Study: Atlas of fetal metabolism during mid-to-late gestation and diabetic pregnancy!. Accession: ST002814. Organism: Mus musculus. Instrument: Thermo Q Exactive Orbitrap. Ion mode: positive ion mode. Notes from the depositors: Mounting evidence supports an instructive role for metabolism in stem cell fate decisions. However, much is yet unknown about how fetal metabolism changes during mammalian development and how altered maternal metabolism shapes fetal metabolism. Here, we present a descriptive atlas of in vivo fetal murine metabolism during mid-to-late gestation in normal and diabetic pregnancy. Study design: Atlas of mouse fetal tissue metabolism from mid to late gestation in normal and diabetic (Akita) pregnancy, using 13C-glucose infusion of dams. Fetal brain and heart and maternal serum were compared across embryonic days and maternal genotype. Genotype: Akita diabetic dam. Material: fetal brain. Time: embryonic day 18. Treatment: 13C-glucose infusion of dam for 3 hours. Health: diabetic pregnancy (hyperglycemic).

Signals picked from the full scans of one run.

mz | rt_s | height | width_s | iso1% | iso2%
120.0949 | 246 | 2.7e4 | 22 | - | -
144.0809 | 246 | 2.5e4 | 45 | - | -
327.1544 | 246 | 2.4e4 | 19 | - | -
316.1359 | 246 | 1.9e4 | 29 | - | -
301.1388 | 246 | 1.8e4 | 29 | - | -
150.0760 | 246 | 1.8e4 | 22 | - | -
206.0666 | 246 | 1.8e4 | 103 | - | -
95.0607 | 246 | 1.7e4 | 58 | - | -
254.1227 | 246 | 1.6e4 | 29 | - | -
231.1430 | 246 | 1.5e4 | 110 | - | -
166.0647 | 249 | 1.3e5 | 25 | 14 | -
413.1227 | 249 | 9.9e4 | 41 | - | -
166.0582 | 249 | 6.8e4 | 26 | - | -
478.1454 | 249 | 5.8e4 | 35 | - | -
166.0974 | 249 | 5.4e4 | 38 | - | -
245.0764 | 249 | 4.9e4 | 35 | - | -
227.1385 | 249 | 4.3e4 | 45 | - | -
382.1997 | 249 | 4.1e4 | 135 | - | -
269.0737 | 249 | 4.1e4 | 32 | - | -
237.1957 | 249 | 2.7e4 | 113 | - | -
517.2015 | 249 | 2.3e4 | 16 | - | -
322.1058 | 249 | 1.8e4 | 22 | - | -
329.0835 | 249 | 1.5e4 | 22 | - | -
166.1101 | 252 | 1.5e5 | 25 | 13 | -
166.1056 | 252 | 8.2e4 | 35 | - | -
119.0703 | 252 | 7.8e4 | 29 | - | -
184.1175 | 252 | 6.5e4 | 25 | - | -
252.1245 | 252 | 5.6e4 | 22 | - | -
258.0805 | 252 | 5.2e4 | 25 | - | -
302.1590 | 252 | 4.8e4 | 19 | - | -
247.0919 | 252 | 3.3e4 | 26 | - | -
159.0624 | 252 | 2.8e4 | 29 | - | -
200.1278 | 252 | 1.9e4 | 45 | - | -
421.1366 | 252 | 1.7e4 | 29 | - | -
262.1643 | 255 | 2.1e5 | 42 | 15 | -
250.1041 | 255 | 7.8e4 | 16 | - | -
330.0589 | 255 | 4.4e4 | 32 | - | -
299.1613 | 255 | 1.7e4 | 32 | - | -
480.1613 | 255 | 1.5e4 | 19 | - | -
137.0044 | 258 | 1.3e5 | 13 | - | -
137.0891 | 258 | 1.2e5 | 38 | - | -
212.1786 | 258 | 1.0e5 | 29 | - | -
137.0385 | 258 | 4.3e4 | 29 | - | -
254.1399 | 258 | 4.1e4 | 19 | - | -
208.0984 | 258 | 3.3e4 | 16 | - | -
362.1195 | 258 | 2.8e4 | 16 | - | -
101.0600 | 258 | 2.6e4 | 29 | - | -
203.1024 | 258 | 2.5e4 | 83 | - | -
214.0640 | 258 | 2.3e4 | 48 | - | -
182.1033 | 258 | 1.9e4 | 16 | - | -
298.1659 | 258 | 1.6e4 | 16 | - | -
138.0427 | 262 | 2.0e5 | 29 | - | -
148.0965 | 262 | 7.0e4 | 35 | - | -
154.0722 | 262 | 5.1e4 | 26 | - | -
137.0674 | 262 | 4.8e4 | 22 | - | -
297.1801 | 262 | 4.6e4 | 16 | - | -
137.0502 | 262 | 4.3e4 | 29 | - | -
144.1474 | 262 | 4.3e4 | 29 | - | -
137.0527 | 262 | 4.3e4 | 16 | - | -
129.1025 | 262 | 4.0e4 | 23 | - | -
212.1369 | 262 | 4.0e4 | 71 | - | -
293.1700 | 262 | 3.2e4 | 16 | - | -
268.1523 | 262 | 2.4e4 | 23 | - | -
351.2115 | 262 | 2.4e4 | 16 | - | -
137.0559 | 262 | 2.4e4 | 22 | - | -
119.0354 | 262 | 2.3e4 | 29 | - | -
374.1048 | 262 | 1.6e4 | 29 | - | -
434.3332 | 262 | 1.5e4 | 25 | - | -
268.1747 | 265 | 7.9e4 | 19 | - | -
158.0810 | 265 | 7.0e4 | 160 | - | -
176.0916 | 265 | 4.5e4 | 125 | - | -
268.2569 | 265 | 4.1e4 | 26 | - | -
268.1247 | 265 | 3.3e4 | 25 | - | -
438.1956 | 265 | 2.9e4 | 16 | - | -
231.1073 | 265 | 2.9e4 | 26 | - | -
298.1848 | 265 | 2.7e4 | 19 | - | -
299.1262 | 265 | 2.5e4 | 29 | - | -
243.1699 | 265 | 1.8e4 | 38 | - | -
223.0959 | 265 | 1.6e4 | 22 | - | -
175.0014 | 268 | 2.2e5 | 32 | - | -
137.0024 | 268 | 2.0e5 | 19 | - | -
137.0400 | 268 | 1.2e5 | 29 | - | -
273.0836 | 268 | 1.1e5 | 29 | - | -
212.1289 | 268 | 9.1e4 | 32 | - | -
137.0511 | 268 | 7.7e4 | 38 | - | -
200.1755 | 268 | 6.7e4 | 23 | - | -
132.0771 | 268 | 4.6e4 | 35 | - | -
233.1127 | 268 | 4.2e4 | 38 | - | -
137.0350 | 268 | 3.1e4 | 26 | - | -
275.1594 | 268 | 3.1e4 | 26 | - | -
132.0738 | 268 | 2.5e4 | 32 | - | -
171.1375 | 268 | 2.4e4 | 71 | - | -
176.9995 | 268 | 2.0e4 | 16 | - | -
227.1134 | 268 | 1.4e4 | 26 | - | -
295.0655 | 271 | 2.0e5 | 32 | 16 | -
231.0735 | 271 | 1.8e5 | 29 | - | -
132.1085 | 271 | 1.6e5 | 41 | - | -
192.0651 | 271 | 1.5e5 | 29 | 16 | -
132.0930 | 271 | 9.8e4 | 38 | - | -
307.1505 | 271 | 7.6e4 | 35 | - | -
